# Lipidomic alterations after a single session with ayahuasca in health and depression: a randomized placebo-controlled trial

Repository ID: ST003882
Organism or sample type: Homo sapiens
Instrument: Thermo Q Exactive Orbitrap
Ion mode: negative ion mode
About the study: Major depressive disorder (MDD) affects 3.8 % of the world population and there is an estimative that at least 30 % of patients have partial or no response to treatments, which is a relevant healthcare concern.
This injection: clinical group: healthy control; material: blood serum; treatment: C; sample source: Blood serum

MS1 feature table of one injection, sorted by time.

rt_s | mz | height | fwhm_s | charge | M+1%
806 | 672.934 | 5.2e5 | 9 | - | -
806 | 554.972 | 4.8e5 | 12 | - | -
806 | 509.005 | 4.2e5 | 11 | - | -
806 | 363.008 | 3.6e5 | 17 | - | -
806 | 402.997 | 3.0e5 | 16 | - | -
806 | 636.975 | 2.6e5 | 13 | - | -
806 | 508.937 | 2.1e5 | 15 | - | -
807 | 197.963 | 4.5e5 | 14 | - | -
807 | 314.980 | 4.2e5 | 28 | - | -
807 | 525.019 | 3.6e5 | 7 | - | -
807 | 425.040 | 3.4e5 | 14 | - | -
807 | 510.918 | 3.2e5 | 9 | - | -
807 | 542.991 | 3.1e5 | 18 | - | -
807 | 583.029 | 2.8e5 | 15 | - | -
807 | 330.947 | 1.6e5 | 8 | - | -
807 | 156.981 | 1.3e5 | 5 | - | -
807 | 605.024 | 5.4e5 | 11 | - | -
807 | 738.959 | 5.3e5 | 10 | - | -
807 | 472.969 | 5.0e5 | 14 | - | -
807 | 428.915 | 5.0e5 | 13 | - | -
807 | 748.919 | 4.8e5 | 7 | - | -
807 | 732.946 | 4.3e5 | 10 | - | -
807 | 188.010 | 3.4e5 | 14 | - | -
807 | 189.007 | 3.1e5 | 14 | - | -
807 | 814.944 | 2.7e5 | 10 | - | -
807 | 188.005 | 2.5e5 | 20 | - | -
807 | 785.008 | 2.3e5 | 5 | - | -
807 | 346.996 | 2.3e5 | 7 | - | -
807 | 113.061 | 2.1e5 | 17 | - | -
807 | 352.918 | 2.1e5 | 7 | - | -
807 | 377.989 | 2.0e5 | 11 | - | -
807 | 382.982 | 1.7e5 | 15 | - | -
808 | 224.993 | 4.8e5 | 25 | - | -
808 | 569.950 | 4.3e5 | 9 | - | -
808 | 763.012 | 3.9e5 | 5 | - | -
808 | 450.198 | 3.4e5 | 4 | - | -
808 | 502.988 | 3.3e5 | 16 | - | -
808 | 380.005 | 3.2e5 | 11 | - | -
808 | 451.210 | 3.0e5 | 13 | - | -
808 | 773.976 | 2.9e5 | 17 | - | -
808 | 353.137 | 2.8e5 | 5 | - | -
808 | 666.916 | 2.4e5 | 7 | - | -
808 | 421.051 | 2.3e5 | 15 | - | -
808 | 594.313 | 2.1e5 | 17 | - | -
808 | 481.221 | 1.9e5 | 9 | - | -
808 | 436.182 | 1.8e5 | 12 | - | -
809 | 518.966 | 4.7e5 | 9 | - | -
809 | 189.980 | 3.6e5 | 20 | - | -
809 | 830.921 | 3.5e5 | 13 | - | -
809 | 764.974 | 2.8e5 | 7 | - | -
809 | 700.980 | 2.7e5 | 7 | - | -
809 | 389.182 | 2.5e5 | 17 | - | -
809 | 584.991 | 2.4e5 | 7 | - | -
809 | 691.973 | 2.2e5 | 15 | - | -
809 | 276.931 | 2.0e5 | 12 | - | -
809 | 127.996 | 2.0e5 | 17 | - | -
809 | 434.204 | 1.7e5 | 4 | - | -
810 | 618.977 | 3.2e5 | 17 | - | -
810 | 503.025 | 2.7e5 | 5 | - | -
810 | 552.266 | 2.4e5 | 15 | - | -
810 | 255.124 | 2.0e5 | 6 | - | -
810 | 467.288 | 1.9e5 | 12 | - | -
810 | 536.271 | 3.6e5 | 13 | - | -
810 | 236.971 | 3.2e5 | 14 | - | -
810 | 157.036 | 2.8e5 | 28 | - | -
810 | 423.179 | 2.6e5 | 7 | - | -
810 | 425.195 | 2.4e5 | 7 | - | -
810 | 409.163 | 2.4e5 | 21 | - | -
810 | 660.553 | 2.1e5 | 8 | - | -
810 | 508.240 | 2.1e5 | 9 | - | -
810 | 461.239 | 2.0e5 | 10 | - | -
810 | 285.134 | 1.8e5 | 4 | - | -
810 | 135.045 | 1.7e5 | 7 | - | -
810 | 283.191 | 1.7e5 | 9 | - | -
811 | 376.987 | 5.1e5 | 11 | - | -
811 | 502.028 | 3.3e5 | 11 | - | -
811 | 301.002 | 2.8e5 | 14 | - | -
811 | 125.097 | 2.5e5 | 19 | - | -
811 | 393.169 | 2.5e5 | 9 | - | -
811 | 403.234 | 2.5e5 | 14 | - | -
811 | 345.192 | 2.2e5 | 9 | - | -
811 | 301.165 | 2.0e5 | 17 | - | -
811 | 375.239 | 1.7e5 | 10 | - | -
811 | 172.142 | 1.7e5 | 5 | - | -
811 | 410.166 | 1.4e5 | 4 | - | -
812 | 257.140 | 2.9e5 | 13 | - | -
812 | 779.589 | 2.8e5 | 11 | - | -
812 | 459.260 | 2.6e5 | 9 | - | -
812 | 417.249 | 1.9e5 | 10 | - | -
813 | 536.974 | 4.1e5 | 18 | - | -
813 | 202.997 | 3.9e5 | 4 | - | -
813 | 194.928 | 2.9e5 | 6 | - | -
813 | 317.197 | 2.7e5 | 17 | - | -
813 | 209.969 | 2.7e5 | 17 | - | -
813 | 125.900 | 2.6e5 | 6 | - | -
813 | 534.983 | 1.9e5 | 14 | - | -
813 | 174.992 | 5.4e5 | 26 | - | -
813 | 234.976 | 4.6e5 | 31 | - | -
813 | 473.276 | 3.6e5 | 12 | - | -
813 | 216.985 | 3.2e5 | 10 | - | -
813 | 429.249 | 3.1e5 | 3 | - | -
813 | 687.572 | 2.6e5 | 12 | - | -
813 | 467.205 | 2.3e5 | 14 | - | -
813 | 509.252 | 2.1e5 | 7 | - | -
813 | 415.197 | 1.8e5 | 7 | - | -
813 | 171.066 | 1.5e5 | 7 | - | -
813 | 215.129 | 1.4e5 | 7 | - | -
813 | 341.197 | 1.2e5 | 14 | - | -
814 | 775.612 | 4.8e5 | 8 | - | -
814 | 776.615 | 4.1e5 | 4 | - | -
814 | 219.999 | 4.0e5 | 21 | - | -
814 | 243.160 | 2.4e5 | 16 | - | -
814 | 433.244 | 2.4e5 | 15 | - | -
814 | 475.255 | 2.3e5 | 15 | - | -
814 | 413.218 | 2.2e5 | 9 | - | -
814 | 429.212 | 2.2e5 | 15 | - | -
814 | 287.114 | 2.1e5 | 7 | - | -
814 | 503.286 | 1.9e5 | 15 | - | -
815 | 467.312 | 4.5e5 | 4 | - | -
815 | 489.271 | 2.4e5 | 10 | - | -
815 | 457.281 | 2.0e5 | 12 | - | -
815 | 525.247 | 1.8e5 | 4 | - | -
815 | 347.171 | 1.7e5 | 9 | - | -
815 | 231.087 | 3.8e5 | 13 | - | -
815 | 145.087 | 2.3e5 | 8 | - | -
815 | 359.208 | 2.2e5 | 6 | - | -
815 | 305.161 | 1.6e5 | 15 | - | -
815 | 213.114 | 1.4e5 | 10 | - | -
816 | 854.976 | 4.4e5 | 19 | - | -
816 | 202.997 | 3.2e5 | 3 | - | -
816 | 383.984 | 2.3e5 | 8 | - | -
816 | 405.213 | 1.6e5 | 6 | - | -
816 | 447.223 | 1.6e5 | 16 | - | -
816 | 188.972 | 1.3e5 | 6 | - | -
816 | 422.935 | 1.3e5 | 9 | - | -
816 | 367.153 | 1.1e5 | 8 | - | -
817 | 389.076 | 2.8e5 | 17 | - | -
817 | 118.969 | 2.0e5 | 11 | - | -
817 | 189.007 | 1.9e5 | 7 | - | -
817 | 543.283 | 1.6e5 | 8 | - | -
817 | 452.214 | 1.5e5 | 6 | - | -
818 | 217.086 | 4.3e5 | 7 | - | -
818 | 433.208 | 3.3e5 | 17 | - | -
818 | 216.986 | 2.8e5 | 9 | - | -
818 | 362.016 | 2.3e5 | 7 | - | -
818 | 343.176 | 2.3e5 | 14 | - | -
818 | 630.958 | 2.2e5 | 10 | - | -
818 | 257.052 | 2.2e5 | 10 | - | -
818 | 315.181 | 2.2e5 | 7 | - | -
818 | 517.302 | 2.1e5 | 9 | - | -
818 | 371.207 | 2.0e5 | 17 | - | -
818 | 496.240 | 1.7e5 | 7 | - | -
818 | 198.113 | 1.4e5 | 4 | - | -
818 | 491.249 | 1.2e5 | 8 | - | -
818 | 403.197 | 2.3e5 | 12 | - | -
818 | 229.144 | 1.9e5 | 9 | - | -
818 | 209.004 | 1.5e5 | 9 | - | -
819 | 217.024 | 2.4e5 | 7 | - | -
819 | 159.102 | 2.1e5 | 9 | - | -
819 | 285.207 | 1.4e5 | 10 | - | -
820 | 264.946 | 4.0e5 | 21 | - | -
820 | 616.988 | 2.3e5 | 11 | - | -
820 | 501.271 | 1.9e5 | 4 | - | -
820 | 531.318 | 1.8e5 | 7 | - | -
820 | 383.014 | 1.5e5 | 8 | - | -
820 | 216.970 | 1.5e5 | 4 | - | -
821 | 136.863 | 4.1e5 | 13 | - | -
821 | 125.900 | 2.9e5 | 12 | - | -
821 | 217.020 | 2.4e5 | 7 | - | -
821 | 327.181 | 2.1e5 | 7 | - | -
821 | 393.169 | 1.4e5 | 3 | - | -
821 | 359.084 | 1.3e5 | 3 | - | -
821 | 503.024 | 1.3e5 | 5 | - | -
821 | 172.106 | 1.2e5 | 21 | - | -
821 | 423.180 | 1.2e5 | 4 | - | -
821 | 785.007 | 1.2e5 | 7 | - | -
821 | 216.919 | 5.4e5 | 13 | - | -
821 | 682.972 | 1.7e5 | 6 | - | -
821 | 224.023 | 1.5e5 | 7 | - | -
822 | 141.011 | 3.3e5 | 15 | - | -
822 | 158.989 | 1.2e5 | 18 | - | -
822 | 159.975 | 1.2e5 | 7 | - | -
823 | 202.997 | 3.8e5 | 11 | - | -
823 | 141.025 | 1.3e5 | 9 | - | -
823 | 357.155 | 9.8e4 | 3 | - | -
823 | 174.002 | 3.0e5 | 7 | - | -
823 | 127.897 | 2.0e5 | 10 | - | -
823 | 140.973 | 1.7e5 | 7 | - | -
823 | 434.933 | 9.7e4 | 12 | - | -
824 | 173.082 | 2.8e5 | 10 | - | -
824 | 247.014 | 2.6e5 | 10 | - | -
824 | 188.972 | 1.0e5 | 6 | - | -
825 | 674.914 | 9.8e4 | 3 | - | -
825 | 153.056 | 9.1e4 | 5 | - | -
826 | 358.934 | 4.5e5 | 4 | - | -
826 | 434.920 | 4.0e5 | 4 | - | -
826 | 148.970 | 2.1e5 | 22 | - | -
826 | 516.922 | 2.0e5 | 4 | - | -
826 | 171.027 | 1.8e5 | 9 | - | -
826 | 598.926 | 1.3e5 | 3 | - | -
